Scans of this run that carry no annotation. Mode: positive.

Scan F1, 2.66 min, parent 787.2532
577.2603 / 177; 578.2608 / 91; 579.2667 / 37; 639.2135 / 122; 640.1990 / 52; 657.1666 / 37; 657.2305 / 1000; 658.2297 / 287; 659.2369 / 73; 787.2510 / 536

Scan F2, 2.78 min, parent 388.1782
84.9613 / 41; 139.0594 / 44; 153.0926 / 101; 172.0823 / 47; 174.1106 / 34; 236.0940 / 62; 253.1029 / 49; 255.0693 / 41; 267.0660 / 38; 278.1102 / 46; 324.1685 / 110; 342.1765 / 133; 352.1609 / 67; 370.1684 / 349; 371.1701 / 113; 388.1784 / 1000

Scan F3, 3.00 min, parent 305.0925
91.0581 / 67; 113.0591 / 69; 120.0782 / 71; 124.0787 / 68; 138.0710 / 49; 146.0642 / 104; 155.0617 / 55; 163.0405 / 60; 185.1004 / 56; 193.0145 / 69; 203.0703 / 51; 205.0115 / 48; 205.0489 / 53; 213.0480 / 63; 230.1201 / 86; 231.0592 / 66; 243.1219 / 53; 260.0836 / 55; 262.0766 / 58; 277.0927 / 110; 287.0823 / 69; 305.0924 / 1000

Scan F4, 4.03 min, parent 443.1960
179.0702 / 32; 185.0500 / 43; 199.0812 / 31; 223.0667 / 181; 237.1105 / 71; 239.0943 / 39; 241.0745 / 534; 259.0864 / 1000; 260.0914 / 144; 275.0613 / 31; 277.0966 / 907; 278.1005 / 110; 295.1050 / 127; 297.1632 / 34; 441.1988 / 39; 443.1964 / 97

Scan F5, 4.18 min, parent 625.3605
468.2518 / 73; 477.9897 / 46; 540.0068 / 126; 541.0078 / 33; 558.0170 / 40; 593.3333 / 49; 622.0295 / 1000; 623.0325 / 250

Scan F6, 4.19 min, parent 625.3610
468.2537 / 33; 477.9895 / 36; 540.0066 / 125; 558.0182 / 42; 593.3353 / 37; 622.0294 / 1000; 623.0321 / 240

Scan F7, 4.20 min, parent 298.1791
83.0875 / 719; 97.0639 / 175; 107.0854 / 172; 109.0647 / 236; 126.0920 / 839; 146.0608 / 483; 150.0919 / 238; 152.0715 / 311; 156.0835 / 184; 157.0184 / 263; 160.0508 / 202; 166.0868 / 1000; 168.0958 / 245; 178.0906 / 329; 180.1076 / 376; 181.1078 / 292; 195.0924 / 204; 197.1104 / 227; 211.1257 / 259; 212.1315 / 311; 213.1358 / 277; 217.0396 / 197; 225.1377 / 463; 270.1416 / 265; 271.1421 / 292; 272.1553 / 538; 285.1587 / 762; 298.1821 / 206

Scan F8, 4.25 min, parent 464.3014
84.0468 / 38; 138.0929 / 51; 139.0749 / 50; 157.0597 / 44; 166.0943 / 36; 173.1364 / 40; 175.1504 / 41; 179.1045 / 51; 180.1033 / 51; 220.1335 / 39; 237.1100 / 44; 239.1038 / 43; 247.0999 / 37; 251.1797 / 50; 257.1240 / 39; 273.0419 / 218; 287.1460 / 41; 292.1945 / 72; 301.0512 / 49; 302.0479 / 65; 303.1369 / 42; 305.1481 / 50; 323.1555 / 54; 341.1684 / 38; 373.2003 / 36; 407.0820 / 62; 446.1912 / 39; 464.3028 / 1000

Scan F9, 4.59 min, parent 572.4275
128.1109 / 58; 137.0607 / 137; 148.0752 / 51; 188.0751 / 58; 230.2226 / 79; 239.1531 / 106; 241.1708 / 52; 242.1744 / 100; 243.1862 / 152; 244.1932 / 85; 253.1198 / 49; 254.1844 / 54; 255.1866 / 1000; 256.1963 / 260; 272.2360 / 54; 285.0760 / 65; 287.1413 / 90; 289.1562 / 59; 295.1581 / 58; 297.1220 / 50; 313.1161 / 49; 389.2509 / 179; 390.2549 / 65; 492.3701 / 56; 494.3988 / 350; 495.4039 / 78; 512.4064 / 255; 513.4080 / 82; 529.3498 / 60; 530.3506 / 82; 555.2092 / 48; 555.2958 / 341; 556.2969 / 161; 569.2914 / 59; 570.3976 / 71; 572.4290 / 698

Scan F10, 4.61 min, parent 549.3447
299.1763 / 506; 300.1836 / 1000; 301.1867 / 218; 424.2599 / 137; 425.2686 / 242; 426.2711 / 57; 549.3427 / 351

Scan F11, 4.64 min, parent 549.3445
123.0438 / 31; 299.1765 / 453; 300.1843 / 1000; 301.1860 / 242; 424.2608 / 149; 425.2683 / 189; 426.2723 / 96; 549.3427 / 284

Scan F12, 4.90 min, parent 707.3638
123.0474 / 14; 150.0939 / 14; 290.1043 / 110; 291.1052 / 19; 292.1200 / 21; 344.1718 / 23; 345.1815 / 18; 351.1753 / 21; 379.1659 / 25; 397.1767 / 36; 415.1841 / 14; 421.1761 / 49; 422.1767 / 24; 439.1888 / 169; 440.1904 / 54; 457.1995 / 131; 458.2009 / 20; 470.2667 / 29; 471.2679 / 22; 504.2488 / 25; 522.2618 / 32; 523.2623 / 28; 546.2619 / 36; 564.2739 / 86; 565.2775 / 26; 581.2649 / 23; 582.2816 / 322; 583.2816 / 90; 584.2920 / 34; 595.3522 / 57; 596.3603 / 26; 671.3445 / 18; 689.3565 / 44; 690.3544 / 15; 705.3604 / 22; 707.3649 / 1000

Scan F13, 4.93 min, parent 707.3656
123.0431 / 19; 137.0619 / 24; 150.0941 / 23; 275.1783 / 22; 290.1016 / 128; 291.1050 / 35; 323.0575 / 18; 344.1754 / 39; 345.1780 / 40; 350.1561 / 18; 379.1659 / 25; 397.1801 / 71; 421.1823 / 44; 439.1865 / 139; 440.1932 / 54; 456.1927 / 19; 457.1991 / 185; 458.2032 / 38; 470.2641 / 86; 504.2417 / 33; 522.2556 / 60; 523.2702 / 19; 546.2635 / 38; 564.2702 / 86; 565.2756 / 57; 568.2603 / 24; 580.2645 / 38; 582.2810 / 418; 583.2813 / 136; 584.2976 / 17; 593.3316 / 19; 595.3516 / 109; 596.3525 / 36; 689.3455 / 46; 690.3711 / 18; 707.3645 / 1000

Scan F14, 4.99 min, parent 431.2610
95.0878 / 43; 105.0678 / 60; 139.0777 / 53; 145.0965 / 49; 175.0298 / 42; 197.1215 / 44; 237.1125 / 47; 249.0591 / 42; 271.1242 / 43; 371.2352 / 74; 372.2480 / 45; 377.0125 / 44; 431.2613 / 1000

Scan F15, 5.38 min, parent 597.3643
123.0424 / 35; 126.0907 / 34; 180.1030 / 1000; 181.1057 / 118; 271.0594 / 73; 299.0546 / 77; 305.1843 / 101; 327.0508 / 82; 470.2669 / 33; 563.0828 / 37; 581.1126 / 54; 582.1194 / 32

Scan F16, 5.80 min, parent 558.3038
97.0670 / 33; 107.0883 / 36; 122.0596 / 114; 123.0405 / 62; 137.0598 / 85; 139.1110 / 39; 140.0700 / 96; 153.0562 / 36; 158.0816 / 548; 176.0903 / 192; 181.0840 / 54; 193.0456 / 41; 209.0791 / 41; 220.0372 / 70; 223.0948 / 34; 237.1090 / 107; 251.1296 / 47; 281.1016 / 37; 285.2440 / 1000; 286.2471 / 195; 293.1325 / 41; 294.0735 / 59; 295.1520 / 34; 311.1495 / 41; 388.2055 / 43; 486.2620 / 36; 504.2807 / 147; 538.2536 / 62; 555.2617 / 157; 555.3873 / 33; 556.2621 / 103; 556.4066 / 47

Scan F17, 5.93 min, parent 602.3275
67.0558 / 61; 122.0601 / 92; 123.0428 / 77; 123.0651 / 79; 124.0486 / 56; 140.0693 / 137; 152.0720 / 215; 170.0848 / 47; 179.0697 / 47; 188.0933 / 217; 195.0994 / 68; 207.1033 / 59; 209.0789 / 89; 220.0385 / 137; 271.1095 / 53; 299.2587 / 1000; 300.2618 / 188; 311.1451 / 83; 329.1477 / 43; 337.1117 / 54; 341.1550 / 62; 500.2833 / 217; 501.2783 / 60; 518.2863 / 322; 519.2943 / 165; 566.3119 / 63; 599.2887 / 84

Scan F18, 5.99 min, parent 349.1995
109.1044 / 83; 123.0829 / 56; 163.0753 / 64; 215.1064 / 58; 235.0945 / 73; 291.1607 / 89; 293.1376 / 93; 349.1995 / 1000

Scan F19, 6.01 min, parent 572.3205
86.0627 / 48; 122.0601 / 140; 123.0445 / 145; 137.0595 / 99; 140.0715 / 160; 158.0819 / 454; 163.1129 / 35; 176.0905 / 171; 195.0997 / 47; 196.1079 / 40; 197.0751 / 58; 209.0798 / 70; 220.0349 / 85; 221.1150 / 61; 231.0825 / 43; 237.1094 / 37; 238.1118 / 53; 253.1113 / 39; 276.0598 / 40; 291.1564 / 43; 293.1042 / 34; 295.1523 / 56; 299.2599 / 1000; 300.2636 / 206; 311.1377 / 93; 326.1707 / 34; 330.7705 / 35; 383.2135 / 39; 500.2754 / 84; 518.2837 / 108; 519.2866 / 82; 520.2876 / 40; 552.2786 / 35; 555.2609 / 40; 569.2769 / 414; 570.2831 / 212

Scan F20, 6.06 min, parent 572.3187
122.0597 / 164; 123.0433 / 142; 137.0611 / 89; 140.0710 / 120; 151.0749 / 61; 158.0827 / 447; 176.0935 / 278; 181.0808 / 50; 197.0761 / 61; 209.0812 / 62; 211.0940 / 56; 220.0371 / 127; 225.2242 / 52; 237.1109 / 58; 253.0806 / 49; 255.1185 / 51; 267.1250 / 89; 276.0648 / 70; 284.9449 / 50; 294.0676 / 52; 299.2574 / 1000; 300.2629 / 303; 301.2630 / 53; 311.1417 / 73; 327.1420 / 53; 372.1555 / 53; 377.1666 / 74; 432.1920 / 64; 467.2023 / 49; 469.2074 / 58; 500.2772 / 137; 518.2833 / 78; 537.2339 / 77; 555.2585 / 79; 569.2818 / 283; 570.2725 / 199

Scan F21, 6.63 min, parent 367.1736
121.0660 / 45; 123.0816 / 58; 135.0826 / 42; 139.0868 / 142; 140.0914 / 49; 149.0986 / 37; 165.0913 / 86; 167.1178 / 41; 179.0668 / 36; 181.0863 / 32; 207.1368 / 30; 237.1103 / 136; 263.2061 / 42; 347.2592 / 271; 348.2635 / 46; 365.2072 / 35; 365.2711 / 1000

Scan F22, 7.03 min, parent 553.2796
123.0445 / 52; 181.0853 / 35; 251.1257 / 52; 295.1556 / 47; 451.2185 / 40; 465.2320 / 41; 479.2123 / 36; 479.2831 / 39; 481.2960 / 82; 509.2495 / 41; 522.2302 / 264; 523.2356 / 99; 523.2707 / 113; 524.2344 / 50; 525.2853 / 74; 551.2658 / 1000; 551.3577 / 62; 553.2800 / 928

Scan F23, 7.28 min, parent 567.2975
137.0616 / 30; 151.0789 / 38; 165.0575 / 31; 181.0832 / 83; 189.0401 / 31; 191.0263 / 36; 193.0843 / 37; 197.0761 / 39; 209.0813 / 37; 211.0936 / 31; 221.1549 / 30; 249.1019 / 37; 267.1185 / 33; 269.1313 / 28; 281.1396 / 32; 295.1105 / 29; 295.1554 / 38; 325.1558 / 27; 479.2458 / 29; 508.2906 / 52; 509.2775 / 35; 523.2647 / 39; 565.2441 / 166; 565.3607 / 36; 567.2961 / 1000

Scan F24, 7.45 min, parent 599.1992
99.0439 / 246; 123.0422 / 145; 137.0598 / 61; 157.0199 / 67; 181.0842 / 55; 195.0967 / 59; 209.0824 / 94; 237.1096 / 86; 247.1687 / 73; 251.1288 / 59; 291.1596 / 54; 293.1329 / 54; 295.1163 / 75; 309.1283 / 60; 311.1483 / 61; 409.2253 / 68; 469.1400 / 74; 470.1409 / 185; 472.1400 / 132; 484.1595 / 130; 485.1656 / 55; 497.1740 / 57; 498.1820 / 77; 499.1844 / 241; 500.1805 / 111; 501.1799 / 136; 570.1629 / 322; 571.2049 / 1000; 572.1555 / 165; 572.2081 / 367; 573.2028 / 487; 574.1637 / 96; 574.2075 / 168; 575.1943 / 190; 597.4146 / 151; 599.1927 / 376

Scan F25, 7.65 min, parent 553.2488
478.2343 / 129; 479.2423 / 56; 509.2506 / 37; 523.2686 / 66; 525.2463 / 38; 551.2646 / 1000; 553.2524 / 148

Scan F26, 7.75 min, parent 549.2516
123.0405 / 46; 179.0654 / 34; 193.0895 / 31; 197.0834 / 44; 233.0801 / 42; 237.1133 / 28; 271.1158 / 42; 295.1552 / 34; 375.1744 / 58; 376.1691 / 42; 389.2402 / 28; 420.2269 / 31; 421.2380 / 67; 423.2530 / 38; 433.2018 / 93; 434.2034 / 29; 447.2281 / 33; 463.2167 / 34; 478.2363 / 116; 479.2466 / 66; 491.2363 / 40; 493.2657 / 106; 494.2639 / 35; 495.2834 / 62; 509.2756 / 75; 521.2562 / 387; 522.2626 / 115; 523.2696 / 281; 524.2643 / 90; 533.2557 / 51; 535.2731 / 33; 547.3484 / 42; 549.2502 / 1000

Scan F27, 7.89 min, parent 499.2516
123.0423 / 1000; 128.8409 / 223; 163.0749 / 179; 165.0530 / 409; 165.0958 / 195; 177.0889 / 155; 179.0660 / 208; 179.1039 / 188; 181.0865 / 601; 193.0854 / 224; 195.0977 / 261; 197.0797 / 352; 211.0914 / 173; 223.0998 / 161; 224.1008 / 146; 233.1136 / 155; 237.1100 / 783; 238.1118 / 203; 239.1214 / 175; 251.1289 / 361; 253.1051 / 336; 255.1183 / 217; 269.1329 / 201; 279.1486 / 192; 295.1533 / 270; 309.1240 / 248; 309.1748 / 170; 311.1460 / 195; 312.1582 / 161; 329.1628 / 159; 367.1827 / 161; 369.1872 / 228; 441.2201 / 146; 497.2955 / 210; 497.3531 / 241; 499.2532 / 173

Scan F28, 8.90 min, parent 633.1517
115.0759 / 44; 121.0682 / 34; 123.0423 / 107; 137.0605 / 66; 163.0744 / 39; 179.0690 / 50; 181.0863 / 73; 184.8916 / 43; 193.0862 / 66; 195.0991 / 59; 197.0819 / 46; 211.0972 / 44; 213.1078 / 36; 221.1171 / 34; 225.0650 / 49; 237.1129 / 184; 239.1270 / 44; 253.1433 / 57; 269.1348 / 52; 271.1047 / 60; 287.1110 / 36; 293.1351 / 49; 295.1515 / 109; 297.1695 / 36; 299.0630 / 54; 307.1493 / 58; 311.1469 / 74; 323.1411 / 64; 329.1627 / 74; 341.1606 / 46; 353.1887 / 38; 357.0700 / 41; 369.1838 / 44; 385.1855 / 37; 631.4632 / 38; 633.1500 / 1000

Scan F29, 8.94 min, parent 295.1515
97.1001 / 78; 123.0422 / 301; 177.1262 / 53; 179.0671 / 838; 179.1042 / 55; 195.1003 / 240; 235.0944 / 311; 235.1284 / 105; 237.1087 / 1000; 293.1392 / 159; 295.1530 / 335

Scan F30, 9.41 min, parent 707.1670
123.0411 / 112; 175.0374 / 40; 181.0811 / 59; 184.8925 / 61; 195.1024 / 41; 197.0797 / 93; 205.0442 / 38; 209.0783 / 91; 211.0916 / 63; 216.9224 / 38; 223.0910 / 45; 225.0742 / 38; 233.1100 / 53; 237.1113 / 144; 237.1424 / 40; 251.1272 / 57; 253.1090 / 49; 255.1206 / 38; 283.1166 / 46; 293.1338 / 46; 295.1541 / 92; 311.1409 / 60; 319.1159 / 40; 323.1414 / 67; 329.1538 / 46; 335.1732 / 49; 341.1583 / 49; 343.1774 / 40; 351.1733 / 49; 365.1529 / 41; 369.1958 / 42; 385.1929 / 46; 393.1967 / 47; 393.2302 / 38; 705.3896 / 113; 707.1666 / 1000

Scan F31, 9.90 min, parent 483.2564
121.0623 / 191; 123.0427 / 700; 137.0571 / 249; 139.0730 / 181; 151.0723 / 132; 163.0749 / 147; 177.0910 / 206; 179.0685 / 263; 179.1052 / 209; 181.0848 / 486; 193.0838 / 273; 195.1000 / 666; 209.0790 / 307; 209.1132 / 178; 211.0938 / 139; 221.1153 / 198; 223.0961 / 177; 235.1310 / 295; 237.1110 / 1000; 238.1133 / 152; 239.0918 / 204; 251.1249 / 230; 253.1049 / 191; 253.1419 / 167; 255.1205 / 113; 267.1204 / 244; 277.1391 / 162; 293.1379 / 228; 295.1501 / 805; 309.1634 / 203; 311.1447 / 154; 351.1759 / 236; 353.1925 / 221; 423.2376 / 150; 481.2421 / 311; 483.2545 / 187

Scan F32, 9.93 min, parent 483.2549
121.0640 / 140; 123.0425 / 368; 137.0568 / 272; 163.0735 / 99; 177.0891 / 238; 179.0681 / 461; 181.0850 / 469; 193.0857 / 161; 195.1001 / 457; 196.1032 / 127; 197.0783 / 210; 209.0806 / 357; 223.0941 / 214; 235.1013 / 122; 235.1306 / 241; 237.1101 / 1000; 238.1135 / 119; 251.1270 / 171; 253.1430 / 120; 255.1222 / 151; 277.1425 / 116; 279.1633 / 171; 293.1365 / 122; 295.1537 / 604; 309.1365 / 127; 309.1671 / 211; 311.1479 / 149; 311.1870 / 115; 349.1643 / 102; 351.1733 / 105; 353.1932 / 299; 409.2160 / 123; 425.2123 / 120; 481.2402 / 282; 481.2753 / 268; 483.2533 / 406

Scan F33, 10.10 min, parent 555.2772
123.0426 / 1000; 137.0591 / 269; 158.9652 / 141; 177.0896 / 205; 179.0692 / 196; 181.0840 / 439; 193.0849 / 395; 195.0985 / 305; 197.0782 / 234; 207.0983 / 179; 209.0786 / 280; 221.1167 / 186; 223.0976 / 138; 226.9553 / 152; 235.1315 / 315; 237.1090 / 877; 251.1246 / 359; 253.1409 / 184; 255.1169 / 145; 269.1369 / 169; 293.1376 / 195; 293.1776 / 160; 295.1527 / 601; 309.1324 / 188; 309.1663 / 286; 311.1476 / 330; 325.1595 / 184; 337.1572 / 141; 351.1806 / 151; 353.1923 / 141; 367.2128 / 141; 369.1913 / 146; 427.2266 / 149; 553.2602 / 194; 553.2961 / 367; 555.2822 / 193

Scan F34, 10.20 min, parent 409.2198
123.0425 / 375; 125.0199 / 69; 132.9872 / 71; 137.0584 / 106; 163.0765 / 83; 177.0895 / 224; 179.0696 / 677; 179.1047 / 185; 181.0840 / 112; 193.0826 / 121; 194.0907 / 64; 195.1021 / 284; 209.0805 / 102; 221.1149 / 152; 223.0934 / 302; 235.0960 / 85; 235.1314 / 168; 237.1097 / 1000; 238.1102 / 88; 239.0885 / 63; 249.1116 / 69; 249.1440 / 73; 251.1273 / 98; 277.1410 / 120; 279.1179 / 67; 291.1562 / 111; 293.1337 / 194; 293.1727 / 85; 295.1522 / 206; 337.1627 / 60; 349.1638 / 102; 349.1976 / 106; 351.1792 / 341; 407.2036 / 207; 407.2398 / 150; 409.2191 / 495

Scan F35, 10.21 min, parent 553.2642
123.0418 / 461; 137.0573 / 297; 158.9631 / 208; 163.0737 / 185; 164.0775 / 158; 165.0540 / 179; 177.0906 / 209; 179.0698 / 307; 179.1051 / 144; 181.0843 / 450; 191.0697 / 147; 193.0839 / 239; 195.0993 / 420; 197.0796 / 223; 209.0788 / 292; 226.9492 / 146; 235.1320 / 323; 237.1110 / 1000; 251.1266 / 320; 253.1404 / 156; 267.1194 / 160; 281.1335 / 142; 293.1369 / 215; 295.1518 / 433; 307.1527 / 209; 309.1304 / 163; 309.1657 / 280; 311.1485 / 303; 323.1447 / 276; 339.1477 / 163; 351.1798 / 197; 550.6287 / 530; 551.2891 / 271; 551.3530 / 255; 551.6351 / 328; 553.2673 / 224

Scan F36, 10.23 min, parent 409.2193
123.0429 / 450; 125.0205 / 80; 137.0569 / 132; 163.0751 / 94; 165.0880 / 93; 177.0890 / 164; 179.0684 / 639; 179.1060 / 266; 180.1098 / 70; 181.0828 / 87; 193.0845 / 275; 195.0997 / 236; 196.1072 / 68; 209.0778 / 160; 221.1169 / 142; 223.0967 / 354; 235.1313 / 96; 237.1106 / 1000; 238.1111 / 121; 239.0896 / 137; 265.1090 / 104; 267.1218 / 116; 277.1419 / 152; 279.1208 / 86; 281.1361 / 71; 291.1539 / 115; 293.1382 / 174; 295.1520 / 144; 305.1711 / 69; 335.1814 / 94; 349.1637 / 132; 349.2025 / 107; 351.1781 / 434; 353.1481 / 69; 407.2065 / 246; 407.2332 / 202

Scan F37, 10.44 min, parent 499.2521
121.0637 / 241; 123.0434 / 561; 137.0579 / 360; 158.9659 / 253; 165.0503 / 139; 177.0897 / 169; 179.0695 / 281; 179.1043 / 218; 181.0833 / 534; 183.0626 / 175; 193.0839 / 293; 195.0997 / 561; 197.0784 / 287; 209.0774 / 217; 209.1157 / 133; 221.1154 / 130; 223.0971 / 169; 226.9532 / 161; 235.1298 / 294; 237.1098 / 1000; 249.1108 / 138; 251.1256 / 399; 253.1068 / 151; 253.1432 / 175; 255.1212 / 167; 267.1249 / 172; 293.1340 / 141; 295.1198 / 182; 295.1515 / 488; 309.1672 / 234; 311.1478 / 290; 325.1649 / 205; 351.1770 / 163; 369.1887 / 126; 497.2733 / 354; 499.2531 / 250

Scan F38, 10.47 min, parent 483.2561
121.0633 / 227; 123.0421 / 619; 137.0598 / 205; 163.0740 / 105; 165.0531 / 102; 177.0904 / 243; 179.0677 / 322; 179.1043 / 159; 181.0844 / 489; 193.0841 / 287; 195.0981 / 474; 197.0801 / 116; 209.0803 / 233; 209.1166 / 162; 211.0944 / 119; 223.0947 / 195; 235.1325 / 231; 237.1096 / 1000; 238.1142 / 120; 251.1256 / 346; 253.1038 / 128; 253.1405 / 189; 267.1235 / 200; 277.1398 / 162; 291.1579 / 109; 293.1371 / 162; 295.1506 / 702; 296.1552 / 164; 307.1561 / 100; 311.1505 / 167; 311.1846 / 105; 323.1461 / 120; 351.1757 / 133; 353.1894 / 164; 481.2564 / 289; 483.2557 / 380

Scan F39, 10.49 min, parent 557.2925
90.9777 / 144; 123.0432 / 746; 137.0594 / 445; 158.9642 / 268; 177.0892 / 173; 179.0691 / 251; 181.0849 / 646; 193.0835 / 195; 195.1026 / 254; 197.0796 / 249; 209.0769 / 281; 211.0926 / 220; 216.9228 / 181; 223.0927 / 143; 226.9518 / 166; 237.1103 / 1000; 239.1235 / 192; 251.1245 / 378; 253.1040 / 183; 253.1408 / 225; 267.1205 / 177; 269.1399 / 155; 271.1120 / 152; 293.1408 / 160; 293.1741 / 179; 295.1518 / 549; 309.1676 / 306; 311.1451 / 469; 325.1670 / 248; 329.1543 / 161; 351.1811 / 214; 353.1903 / 165; 369.1912 / 241; 383.2064 / 165; 555.2988 / 226; 557.2914 / 278

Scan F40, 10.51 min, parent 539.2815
123.0422 / 609; 137.0582 / 131; 163.0728 / 159; 177.0899 / 178; 179.0663 / 331; 179.1052 / 172; 181.0832 / 403; 193.0839 / 262; 195.0997 / 301; 197.0779 / 273; 209.0775 / 213; 221.1161 / 135; 223.0947 / 267; 235.0945 / 145; 235.1307 / 244; 237.1108 / 1000; 249.1100 / 147; 251.1251 / 426; 267.1173 / 155; 281.1333 / 152; 282.2796 / 275; 293.1374 / 240; 295.1519 / 882; 309.1687 / 142; 311.1481 / 173; 335.1827 / 146; 351.1791 / 247; 353.1929 / 205; 367.1744 / 135; 407.2030 / 133; 409.2205 / 194; 465.2434 / 138; 481.2403 / 133; 537.2612 / 346; 537.3026 / 253; 539.2833 / 352

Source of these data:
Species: Ceratotherium simum simum
Mass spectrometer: maXis
Study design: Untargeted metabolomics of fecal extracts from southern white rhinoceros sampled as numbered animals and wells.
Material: feces
Extract: methanol
Method: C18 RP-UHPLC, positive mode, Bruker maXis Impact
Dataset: SD Zoo - TheWilds - Maxis
